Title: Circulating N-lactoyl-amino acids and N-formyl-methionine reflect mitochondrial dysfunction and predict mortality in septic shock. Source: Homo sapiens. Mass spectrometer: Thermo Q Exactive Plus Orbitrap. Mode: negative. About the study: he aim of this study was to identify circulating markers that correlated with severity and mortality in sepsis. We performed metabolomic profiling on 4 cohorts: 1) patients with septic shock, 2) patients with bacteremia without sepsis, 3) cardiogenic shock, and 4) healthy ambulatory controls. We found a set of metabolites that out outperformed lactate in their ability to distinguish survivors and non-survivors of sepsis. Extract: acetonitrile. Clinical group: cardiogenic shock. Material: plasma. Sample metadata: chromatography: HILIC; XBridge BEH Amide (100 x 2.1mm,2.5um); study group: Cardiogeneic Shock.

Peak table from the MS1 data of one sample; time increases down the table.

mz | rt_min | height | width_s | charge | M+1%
751.482 | 6.17 | 3.9e5 | 9 | - | -
387.060 | 6.17 | 2.8e5 | 7 | - | -
727.020 | 6.17 | 2.7e5 | 6 | - | -
592.028 | 6.17 | 2.6e5 | 11 | - | -
387.274 | 6.17 | 2.4e5 | 9 | - | -
553.014 | 6.17 | 2.3e5 | 30 | - | -
868.924 | 6.17 | 1.8e5 | 10 | - | -
774.941 | 6.17 | 1.8e5 | 8 | - | -
292.003 | 6.17 | 1.6e5 | 28 | - | -
328.000 | 6.17 | 1.5e5 | 16 | - | -
263.105 | 6.17 | 1.5e5 | 10 | - | -
115.076 | 6.17 | 1.5e5 | 35 | - | -
427.034 | 6.17 | 1.4e5 | 10 | - | -
223.038 | 6.17 | 1.4e5 | 9 | - | -
304.848 | 6.19 | 4.7e5 | 10 | - | -
862.003 | 6.19 | 4.1e5 | 6 | - | -
305.203 | 6.19 | 3.5e5 | 10 | - | -
386.780 | 6.19 | 2.9e5 | 8 | - | -
802.953 | 6.19 | 2.3e5 | 13 | - | -
722.462 | 6.19 | 1.9e5 | 14 | - | -
845.465 | 6.19 | 1.7e5 | 8 | 2 | 113
659.953 | 6.19 | 1.4e5 | 13 | - | -
657.499 | 6.21 | 4.9e5 | 9 | - | -
873.984 | 6.21 | 4.4e5 | 6 | - | -
534.017 | 6.21 | 4.0e5 | 8 | - | -
106.986 | 6.21 | 3.7e5 | 32 | - | -
619.020 | 6.21 | 3.6e5 | 30 | - | -
545.973 | 6.21 | 3.4e5 | 15 | - | -
739.501 | 6.21 | 3.3e5 | 3 | - | -
850.024 | 6.21 | 3.3e5 | 7 | - | -
967.967 | 6.21 | 3.3e5 | 5 | - | -
884.956 | 6.21 | 2.9e5 | 9 | - | -
553.989 | 6.21 | 2.8e5 | 14 | - | -
891.025 | 6.21 | 2.7e5 | 6 | - | -
833.485 | 6.21 | 2.4e5 | 9 | - | -
815.942 | 6.21 | 2.4e5 | 13 | - | -
768.020 | 6.21 | 2.4e5 | 7 | - | -
554.040 | 6.21 | 2.3e5 | 6 | - | -
96.759 | 6.21 | 2.3e5 | 30 | - | -
575.495 | 6.21 | 2.2e5 | 6 | - | -
73.002 | 6.21 | 2.2e5 | 10 | - | -
374.015 | 6.21 | 2.2e5 | 29 | - | -
770.976 | 6.21 | 2.0e5 | 10 | - | -
639.956 | 6.21 | 2.0e5 | 15 | - | -
354.016 | 6.21 | 1.9e5 | 18 | - | -
124.006 | 6.21 | 1.7e5 | 21 | - | -
700.955 | 6.21 | 1.7e5 | 11 | - | -
565.969 | 6.21 | 1.6e5 | 16 | - | -
478.975 | 6.21 | 1.5e5 | 16 | - | -
495.174 | 6.21 | 1.4e5 | 8 | - | -
84.991 | 6.21 | 1.4e5 | 13 | - | -
70.451 | 6.21 | 1.3e5 | 11 | - | -
278.986 | 6.21 | 1.3e5 | 18 | - | -
146.025 | 6.21 | 1.2e5 | 32 | - | -
524.996 | 6.21 | 1.2e5 | 18 | - | -
642.981 | 6.21 | 1.2e5 | 16 | - | -
143.024 | 6.23 | 5.9e5 | 17 | - | -
832.985 | 6.23 | 5.9e5 | 8 | - | -
688.974 | 6.23 | 4.5e5 | 10 | - | -
669.479 | 6.23 | 4.3e5 | 13 | 2 | 44
594.989 | 6.23 | 4.0e5 | 11 | - | -
606.971 | 6.23 | 3.8e5 | 12 | - | -
628.478 | 6.23 | 3.1e5 | 23 | - | -
223.006 | 6.23 | 3.0e5 | 30 | - | -
729.976 | 6.23 | 2.9e5 | 10 | - | -
155.033 | 6.23 | 2.9e5 | 32 | - | -
598.955 | 6.23 | 2.8e5 | 24 | - | -
885.964 | 6.23 | 2.8e5 | 18 | - | -
113.993 | 6.23 | 2.8e5 | 32 | - | -
386.773 | 6.23 | 2.5e5 | 10 | - | -
305.052 | 6.23 | 2.5e5 | 14 | - | -
331.000 | 6.23 | 2.2e5 | 32 | - | -
804.463 | 6.23 | 1.7e5 | 14 | - | -
966.959 | 6.23 | 1.6e5 | 13 | - | -
272.013 | 6.23 | 1.5e5 | 16 | - | -
686.017 | 6.23 | 1.5e5 | 11 | - | -
782.956 | 6.23 | 1.4e5 | 17 | - | -
223.129 | 6.25 | 3.7e5 | 32 | - | -
166.994 | 6.25 | 2.1e5 | 20 | - | -
249.081 | 6.25 | 1.6e5 | 5 | - | -
158.989 | 6.25 | 1.5e5 | 20 | - | -
368.977 | 6.27 | 6.0e5 | 15 | - | -
450.980 | 6.27 | 5.9e5 | 21 | - | -
264.095 | 6.27 | 3.8e5 | 7 | - | -
720.950 | 6.27 | 1.4e5 | 9 | - | -
87.009 | 6.28 | 5.4e5 | 5 | - | -
286.974 | 6.28 | 4.6e5 | 6 | - | -
222.062 | 6.28 | 3.8e5 | 3 | - | -
118.051 | 6.28 | 3.2e5 | 3 | - | -
164.978 | 6.28 | 2.1e5 | 6 | - | -
87.045 | 6.28 | 1.6e5 | 289 | - | -
80.012 | 6.28 | 1.5e5 | 12 | - | -
352.946 | 6.28 | 1.3e5 | 3 | - | -
116.072 | 6.28 | 1.2e5 | 41 | - | -
111.020 | 6.28 | 1.2e5 | 30 | - | -
368.986 | 6.28 | 1.1e5 | 8 | - | -
76.032 | 6.28 | 1.1e5 | 5 | - | -
87.020 | 6.28 | 9.6e4 | 17 | - | -
195.051 | 6.30 | 5.0e5 | 5 | - | -
96.009 | 6.30 | 2.2e5 | 30 | - | -
539.033 | 6.30 | 1.8e5 | 6 | - | -
128.035 | 6.30 | 1.6e5 | 17 | - | -
621.036 | 6.30 | 1.4e5 | 7 | - | -
113.036 | 6.30 | 1.2e5 | 26 | - | -
182.989 | 6.30 | 1.0e5 | 4 | - | -
121.044 | 6.30 | 9.6e4 | 5 | - | -
221.067 | 6.30 | 9.3e4 | 24 | - | -
109.041 | 6.30 | 9.1e4 | 24 | - | -
92.026 | 6.30 | 9.0e4 | 23 | - | -
687.008 | 6.30 | 8.4e4 | 8 | - | -
227.005 | 6.30 | 6.4e4 | 15 | - | -
283.029 | 6.30 | 6.2e4 | 11 | - | -
110.025 | 6.30 | 5.5e4 | 24 | - | -
693.059 | 6.32 | 5.0e5 | 6 | 1 | 44
157.523 | 6.32 | 2.4e5 | 6 | - | -
395.056 | 6.32 | 1.5e5 | 7 | - | -
212.065 | 6.32 | 1.4e5 | 6 | - | -
253.032 | 6.32 | 1.1e5 | 6 | - | -
160.061 | 6.32 | 1.1e5 | 4 | - | -
228.024 | 6.32 | 9.4e4 | 5 | - | -
238.085 | 6.32 | 7.5e4 | 4 | - | -
267.047 | 6.32 | 7.3e4 | 4 | - | -
256.056 | 6.32 | 6.3e4 | 5 | - | -
515.015 | 6.32 | 6.3e4 | 8 | - | -
746.542 | 6.32 | 4.2e4 | 5 | - | -
164.012 | 6.34 | 4.5e5 | 8 | 2 | 12
190.036 | 6.34 | 4.0e5 | 6 | - | -
351.009 | 6.34 | 3.7e5 | 7 | 1 | 16
201.026 | 6.34 | 3.0e5 | 11 | - | -
431.023 | 6.34 | 2.0e5 | 6 | 1 | 27
78.265 | 6.34 | 1.7e5 | 6 | - | -
175.036 | 6.34 | 1.7e5 | 5 | - | -
174.041 | 6.34 | 1.3e5 | 6 | - | -
74.025 | 6.34 | 1.2e5 | 33 | - | -
153.999 | 6.34 | 1.0e5 | 7 | - | -
110.010 | 6.34 | 9.8e4 | 6 | - | -
268.055 | 6.34 | 9.7e4 | 5 | - | -
631.112 | 6.34 | 5.2e4 | 5 | - | -
145.038 | 6.34 | 4.6e4 | 5 | - | -
342.000 | 6.36 | 3.9e5 | 6 | - | -
115.004 | 6.36 | 2.5e5 | 12 | - | -
247.094 | 6.36 | 1.7e5 | 5 | - | -
145.014 | 6.36 | 1.5e5 | 10 | - | -
88.988 | 6.36 | 1.4e5 | 12 | - | -
203.067 | 6.36 | 1.3e5 | 8 | - | -
391.001 | 6.36 | 1.1e5 | 7 | - | -
775.061 | 6.36 | 7.2e4 | 6 | - | -
112.040 | 6.36 | 6.4e4 | 12 | - | -
106.041 | 6.36 | 6.2e4 | 21 | - | -
352.997 | 6.36 | 4.0e4 | 6 | - | -
184.010 | 6.36 | 3.6e4 | 6 | - | -
77.016 | 6.36 | 2.8e4 | 21 | - | -
92.035 | 6.38 | 5.5e5 | 500 | - | -
147.030 | 6.38 | 3.4e5 | 16 | - | -
114.933 | 6.38 | 3.1e5 | 5 | - | -
135.027 | 6.38 | 2.3e5 | 10 | - | -
342.998 | 6.38 | 2.0e5 | 7 | - | -
117.016 | 6.38 | 1.9e5 | 11 | - | -
111.009 | 6.38 | 1.3e5 | 23 | - | -
90.019 | 6.38 | 8.9e4 | 27 | - | -
102.056 | 6.38 | 8.7e4 | 11 | - | -
99.009 | 6.38 | 5.9e4 | 22 | - | -
177.041 | 6.38 | 5.3e4 | 10 | - | -
261.109 | 6.38 | 4.4e4 | 5 | - | -
171.066 | 6.38 | 2.8e4 | 12 | - | -
167.021 | 6.40 | 2.3e5 | 12 | - | -
166.984 | 6.40 | 2.1e5 | 10 | - | -
389.126 | 6.40 | 1.9e5 | 11 | - | -
221.053 | 6.40 | 8.5e4 | 7 | - | -
127.948 | 6.40 | 8.3e4 | 5 | - | -
391.123 | 6.40 | 5.9e4 | 9 | - | -
110.072 | 6.40 | 4.0e4 | 7 | - | -
769.011 | 6.40 | 3.4e4 | 6 | - | -
388.123 | 6.40 | 2.6e4 | 7 | - | -
168.078 | 6.42 | 5.6e5 | 9 | - | -
85.005 | 6.42 | 5.5e5 | 16 | - | -
143.021 | 6.42 | 5.0e5 | 10 | - | -
163.025 | 6.42 | 1.4e5 | 17 | - | -
103.004 | 6.42 | 1.1e5 | 18 | - | -
96.970 | 6.42 | 6.0e4 | 18 | - | -
157.994 | 6.42 | 5.2e4 | 21 | - | -
216.922 | 6.42 | 5.1e4 | 5 | - | -
217.030 | 6.42 | 4.7e4 | 7 | - | -
167.044 | 6.42 | 3.5e4 | 12 | - | -
115.015 | 6.42 | 3.3e4 | 18 | - | -
116.026 | 6.42 | 3.0e4 | 18 | - | -
233.078 | 6.44 | 5.9e5 | 10 | 1 | 7
100.986 | 6.44 | 5.7e5 | 12 | - | -
107.046 | 6.44 | 4.9e5 | 9 | - | -
215.068 | 6.44 | 4.2e5 | 12 | 1 | 12
104.036 | 6.44 | 3.1e5 | 9 | - | -
255.048 | 6.44 | 2.5e5 | 7 | 1 | 12
508.219 | 6.44 | 2.3e5 | 7 | - | -
105.038 | 6.44 | 2.1e5 | 12 | - | -
255.060 | 6.44 | 1.4e5 | 7 | - | -
118.051 | 6.44 | 1.2e5 | 9 | - | -
126.905 | 6.44 | 8.0e4 | 23 | - | -
277.042 | 6.44 | 6.0e4 | 6 | - | -
574.994 | 6.44 | 5.4e4 | 6 | - | -
474.941 | 6.44 | 4.2e4 | 5 | - | -
